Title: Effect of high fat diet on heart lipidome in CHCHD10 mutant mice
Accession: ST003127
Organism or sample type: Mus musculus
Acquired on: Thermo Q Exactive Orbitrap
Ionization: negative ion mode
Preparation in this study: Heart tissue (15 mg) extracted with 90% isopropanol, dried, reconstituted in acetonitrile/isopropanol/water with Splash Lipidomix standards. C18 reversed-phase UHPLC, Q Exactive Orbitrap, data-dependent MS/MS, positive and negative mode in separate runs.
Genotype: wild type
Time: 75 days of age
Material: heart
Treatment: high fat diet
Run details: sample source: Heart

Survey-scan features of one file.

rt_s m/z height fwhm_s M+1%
503 519.151 9.8e4 10 29
503 468.153 6.7e4 8 25
503 690.397 6.5e4 10 45
503 562.149 6.4e4 8 37
503 371.220 6.1e4 10 -
503 474.104 5.6e4 7 -
504 481.333 1.3e5 16 -
504 634.882 7.1e4 14 -
504 387.210 6.8e4 11 -
507 733.653 5.7e4 7 51
508 548.276 1.7e5 10 -
508 617.282 1.4e5 11 -
508 526.412 1.0e5 10 31
508 616.264 9.6e4 11 -
508 311.296 8.8e4 10 31
508 652.262 8.1e4 10 30
509 549.293 6.3e5 10 26
509 600.290 4.8e5 11 28
509 929.638 2.7e5 7 58
509 562.292 2.2e5 8 20
509 951.620 2.0e5 7 54
509 584.275 1.8e5 10 30
509 522.273 1.8e5 10 29
509 337.311 9.4e4 10 27
509 590.261 7.8e4 11 36
509 565.267 7.2e4 10 31
509 684.251 7.1e4 8 -
509 605.244 7.0e4 8 -
509 564.240 6.3e4 10 37
509 736.265 5.6e4 10 -
510 668.278 1.8e5 11 33
510 594.273 1.6e5 11 35
510 662.261 1.2e5 8 29
510 500.396 9.0e4 10 28
510 1019.608 7.6e4 7 46
510 685.270 7.3e4 11 24
510 654.380 6.9e4 7 41
513 490.331 2.0e5 10 28
515 329.249 1.6e5 10 21
515 485.069 6.4e4 11 40
519 494.326 3.2e5 11 26
522 628.365 3.1e5 14 33
522 601.346 1.3e5 12 -
523 466.332 2.1e5 10 -
523 611.374 7.7e4 15 38
525 466.167 4.0e5 9 31
525 293.176 3.4e5 15 19
525 231.932 2.6e5 11 -
525 363.210 1.6e5 9 -
525 427.164 1.4e5 10 28
525 439.192 7.5e4 11 23
525 221.155 7.3e4 15 -
525 242.944 6.7e4 23 -
525 650.951 6.2e4 16 56
525 310.931 5.9e4 15 -
525 415.209 5.4e4 10 -
526 297.153 4.1e5 9 17
526 379.158 2.5e5 10 24
526 481.333 2.2e5 12 26
526 265.148 2.1e5 9 12
526 398.132 1.5e5 12 28
526 642.397 1.3e5 9 59
526 534.155 1.3e5 12 32
526 470.161 1.3e5 9 26
526 249.978 1.2e5 17 -
526 440.075 1.2e5 9 22
526 364.211 1.2e5 10 18
526 473.283 1.1e5 12 27
526 634.882 1.0e5 12 42
526 236.106 9.7e4 15 17
526 457.114 9.4e4 10 23
526 658.391 9.3e4 9 57
526 623.444 8.3e4 9 43
526 235.926 8.2e4 21 -
526 499.365 8.0e4 9 36
526 484.214 7.9e4 9 33
526 367.264 7.7e4 14 -
526 454.114 6.1e4 10 -
526 699.426 6.1e4 7 39
526 393.172 5.9e4 13 20
526 316.948 5.8e4 10 -
526 538.149 5.5e4 9 44
528 561.359 3.7e5 9 32
528 515.353 3.3e5 9 33
528 995.194 7.0e4 9 -
528 817.402 5.6e4 10 42
529 551.330 5.8e5 7 30
529 299.259 4.6e5 10 20
529 367.247 5.7e4 10 -
536 587.374 5.5e5 10 32
536 825.109 3.7e5 10 50
536 971.507 1.3e5 11 66
536 797.114 1.1e5 10 50
536 277.123 6.0e4 17 -
537 541.369 3.7e5 10 30
537 579.341 2.7e5 7 37
537 842.099 2.3e5 9 49
537 655.362 1.3e5 9 43
537 701.352 9.2e4 9 43
541 325.275 3.5e5 10 22
546 329.249 3.1e5 9 23
549 675.383 1.0e5 15 37
550 596.394 4.8e5 11 36
550 649.367 2.0e5 14 36
550 664.382 7.5e4 10 39
553 945.489 3.0e5 10 48
553 1013.476 6.5e4 12 48
556 630.380 6.9e5 10 35
556 603.361 2.3e5 10 -
556 613.389 1.6e5 10 37
556 567.384 1.1e5 9 43
556 605.358 6.3e4 7 44
557 305.249 7.7e4 10 29
557 953.600 6.3e4 7 73
559 533.292 7.4e5 10 33
559 601.280 2.4e5 9 32
559 523.263 1.1e5 10 25
559 669.268 9.4e4 9 26
559 563.282 7.9e4 9 22
559 595.263 7.6e4 10 37
559 566.256 7.5e4 9 30
559 585.264 7.3e4 9 32
559 549.267 7.1e4 10 -
559 618.272 7.1e4 10 38
560 663.250 5.9e4 10 39
570 1081.466 5.6e4 10 45
571 945.489 6.5e5 10 49
571 1013.477 1.5e5 10 46
571 1030.467 1.1e5 10 45
571 961.463 7.9e4 10 45
571 1043.466 6.0e4 11 50
575 508.341 1.8e5 10 31
576 736.521 5.3e5 10 47
581 950.527 5.6e4 11 30
586 677.398 3.7e5 14 38
588 651.383 3.9e5 12 30
589 1013.477 2.3e5 11 53
589 1030.466 1.5e5 11 47
589 961.463 1.3e5 11 52
589 1081.465 8.0e4 11 52
589 1065.450 7.4e4 10 44
589 976.419 5.6e4 11 67
590 1043.466 8.6e4 12 58
590 1007.459 7.8e4 11 50
590 1075.448 5.8e4 9 45
592 331.265 1.4e5 9 26
600 949.524 1.2e5 14 62
606 587.375 6.3e4 11 33
608 577.346 9.6e4 11 36
609 604.365 3.6e5 10 34
609 613.390 2.4e5 9 34
609 567.385 1.3e5 10 39
610 603.362 3.4e5 9 -
610 355.159 1.3e5 10 16
610 510.155 1.0e5 11 25
610 374.133 8.9e4 9 28
610 423.328 7.0e4 30 -
611 442.167 1.1e5 10 32
613 255.233 1.6e5 12 18
621 293.176 3.0e5 27 -
621 473.283 7.3e4 26 -
621 459.129 6.4e4 12 24
622 311.169 6.4e5 22 20
622 325.185 6.4e5 21 20
622 339.200 4.3e5 21 22
622 468.183 2.3e5 10 36
622 231.932 1.9e5 24 -
622 536.170 1.2e5 14 36
622 265.148 1.1e5 12 17
622 366.227 9.7e4 10 24
622 365.226 9.3e4 10 -
622 646.428 8.9e4 10 51
622 429.180 8.5e4 11 20
622 634.882 8.2e4 24 43
622 221.155 6.1e4 26 -
622 818.558 5.9e4 12 40
622 650.951 5.8e4 27 52
622 457.129 5.6e4 11 -
624 281.249 6.3e5 12 19
624 297.153 2.3e5 21 19
624 381.174 1.4e5 14 24
624 400.148 1.2e5 12 29
624 442.091 8.0e4 10 20
624 236.106 7.6e4 26 15
624 472.177 7.3e4 10 28
625 294.179 5.5e4 30 -
626 656.397 6.4e4 11 42
626 518.362 6.0e4 10 35
629 560.334 1.1e5 11 35
631 925.523 2.1e5 15 53
631 947.505 5.7e4 15 -
639 971.508 6.1e4 12 55
640 865.505 8.0e4 10 51
651 925.523 2.7e5 15 53
651 579.361 2.1e5 10 30
651 589.390 1.4e5 10 37
651 543.385 1.0e5 10 31
651 951.539 9.2e4 11 62
652 615.406 3.7e5 10 37
652 569.400 2.4e5 10 31
653 605.377 5.1e5 10 -
653 683.394 1.2e5 11 38
656 767.489 6.8e4 10 43
667 841.505 8.1e4 10 56
671 951.539 9.5e4 13 55
673 624.426 6.5e4 13 39
675 658.412 2.0e5 11 37
675 605.407 1.9e5 11 41
675 631.393 7.2e4 9 -
676 641.422 5.6e4 11 40
686 817.505 2.4e5 12 45
690 945.489 4.5e5 12 51
690 764.552 1.6e5 11 55
690 1013.477 1.1e5 12 58
690 1030.467 7.8e4 12 55
699 443.248 1.0e5 15 32
711 899.531 2.4e5 11 50
716 793.505 2.7e5 11 49
716 867.521 8.9e4 10 60
717 876.482 8.5e4 11 50
719 854.500 5.3e5 13 51
721 949.524 9.1e4 13 53
730 880.516 1.0e5 13 69
734 905.521 6.9e4 12 52
737 837.492 1.1e5 11 51
737 854.482 5.5e4 9 -
740 632.397 7.8e4 14 44
746 843.521 6.9e4 11 53
752 852.482 1.4e5 13 41
758 872.547 3.0e5 26 56
759 473.283 5.7e4 15 -
761 402.164 6.8e4 12 24
762 470.198 8.2e4 12 35
762 383.190 6.6e4 11 31
762 634.883 5.7e4 16 53
763 283.265 1.6e5 15 20
763 856.515 1.3e5 20 -
763 538.186 6.6e4 11 34
763 236.106 5.8e4 18 -
764 949.508 1.3e5 11 55
766 806.536 6.6e4 14 50
767 817.505 6.2e4 12 56
772 1370.782 7.2e4 11 69
773 795.520 9.7e4 12 61
779 806.500 2.7e5 16 56
783 922.563 5.2e5 12 59
783 990.550 8.6e4 12 66
783 939.553 5.7e4 12 51
785 819.520 2.5e5 14 52
785 947.506 5.8e4 17 -
787 857.521 6.5e5 12 52
787 717.473 6.7e4 11 51
788 832.514 6.2e4 13 41
789 925.523 2.3e5 17 57
793 660.428 3.4e5 11 36
793 798.531 1.5e5 15 50
793 1167.703 1.4e5 12 63
793 916.534 1.4e5 12 47
793 633.409 1.0e5 11 -
793 865.537 8.7e4 12 34
793 643.438 6.2e4 12 42
795 617.422 6.2e4 12 49
796 634.412 3.8e5 12 33
796 607.393 1.1e5 12 37
796 907.538 1.1e5 14 65
798 1151.708 2.5e5 12 64
801 852.482 1.3e5 12 51
801 645.511 9.8e4 11 46
801 874.562 7.2e4 14 64
801 793.504 6.7e4 14 53
801 869.473 5.9e4 12 45
803 782.536 6.1e4 14 62
807 856.515 9.8e4 15 -
810 890.519 1.3e5 12 54
810 951.539 1.1e5 16 57
810 743.489 7.5e4 23 48
811 974.520 8.1e4 21 -
811 839.520 7.5e4 11 51
814 821.536 7.6e4 27 -
815 1177.723 9.2e4 13 79
816 795.519 3.7e5 11 55
817 1474.829 1.1e5 14 86
817 960.521 7.5e4 13 59
818 888.533 9.5e4 12 52
818 652.457 7.1e4 13 47
818 904.513 7.0e4 14 62
820 915.552 2.2e5 12 51
820 841.536 1.3e5 13 45
820 1034.537 1.3e5 12 58
820 983.539 9.3e4 12 59
820 1000.534 8.9e4 17 -
820 1028.515 5.9e4 12 52
820 909.522 5.5e4 12 49
821 966.549 3.6e5 12 58
821 892.534 2.5e5 12 44
822 557.458 6.3e4 16 40
826 949.507 2.5e5 12 60
826 837.491 1.7e5 12 41
826 969.533 1.1e5 12 55
826 1017.495 9.2e4 12 58
827 745.504 1.5e5 12 48
827 966.496 1.2e5 12 52
827 854.481 8.1e4 12 42
827 905.478 7.1e4 10 33
828 834.509 2.7e5 11 54
828 924.577 2.1e5 13 71
832 719.536 4.1e5 13 42
832 743.489 1.0e5 13 46
832 787.524 7.3e4 12 75
833 722.499 8.9e4 13 39
835 916.533 1.9e5 22 55
835 984.520 6.5e4 18 54
837 907.536 4.5e5 12 55
840 856.496 1.3e5 11 41
841 760.493 4.4e5 13 47
841 839.507 2.5e5 11 55
841 907.495 8.6e4 11 49
844 828.482 1.2e5 14 75
844 891.480 5.6e4 10 35
845 723.462 1.1e5 17 46
846 588.467 1.1e5 13 -
847 806.499 7.4e5 14 54
847 1027.525 2.4e5 22 -
847 1078.523 1.9e5 21 -
847 813.539 1.4e5 12 -
847 1095.511 1.1e5 19 45
847 762.541 8.9e4 8 64
847 1094.494 5.7e4 8 -
848 1026.508 1.7e5 17 -
848 1000.504 8.8e4 21 60
848 935.519 7.3e4 17 -
848 1088.478 7.0e4 7 -
848 1044.513 6.2e4 8 -
848 1157.479 5.6e4 9 56
848 782.534 5.5e4 16 -
850 798.529 4.6e5 13 48
850 1021.501 1.0e5 16 -
850 995.525 9.5e4 16 -
850 877.215 6.9e4 6 -
851 960.542 3.5e5 19 28
851 1072.504 2.0e5 19 58
851 1079.533 1.6e5 20 -
851 873.874 7.6e4 9 -
851 1092.476 6.2e4 5 -
851 1063.502 5.7e4 10 -
852 1022.490 1.6e5 17 98
852 786.506 1.4e5 12 48
852 1028.530 1.0e5 23 38
852 1015.640 9.5e4 15 -
852 875.250 7.6e4 9 -
852 1140.493 6.9e4 21 -
852 1575.112 6.7e4 8 118
852 1065.487 6.2e4 16 74
853 814.538 5.3e5 14 43
853 926.532 4.8e5 13 64
853 958.522 3.9e5 20 -
853 218.642 2.0e5 14 -
853 934.521 1.2e5 20 -
853 918.588 1.0e5 12 63
853 1006.524 9.9e4 15 -
853 218.893 8.5e4 14 -
853 748.513 7.9e4 19 57
853 1133.476 6.8e4 17 -
854 1004.519 4.8e5 15 -
854 1011.540 4.7e5 19 -
854 293.176 3.2e5 36 20
854 932.520 2.8e5 20 -
854 988.540 1.7e5 15 64
854 749.544 6.6e4 9 -
854 875.230 6.3e4 14 -
854 218.520 5.7e4 9 -
854 690.005 5.7e4 8 -
855 994.521 1.3e5 15 -
857 959.537 6.3e5 20 -
857 1089.490 8.6e4 20 -
857 975.519 7.0e4 36 -
858 1005.523 2.8e5 16 -
858 933.524 1.8e5 21 -
858 1020.492 1.6e5 13 -
858 976.530 1.3e5 26 59
858 1061.491 1.2e5 23 85
858 236.105 9.9e4 21 -
858 1080.539 9.1e4 16 -
858 919.552 8.7e4 14 -
858 854.497 8.6e4 12 67
858 309.171 6.9e4 12 -
858 1016.644 6.8e4 13 -
858 1134.480 6.1e4 14 -
858 1141.497 5.9e4 23 -
858 1017.492 5.8e4 17 -
859 1012.546 1.4e5 19 -
859 1090.480 1.0e5 8 49
860 795.516 1.7e5 15 -
860 1029.533 6.5e4 7 -
861 734.476 2.9e5 13 47
862 857.588 7.4e4 5 -
864 1062.486 8.0e4 9 -
865 1010.481 1.3e5 13 58
865 915.478 1.2e5 10 51
865 796.520 6.1e4 14 -
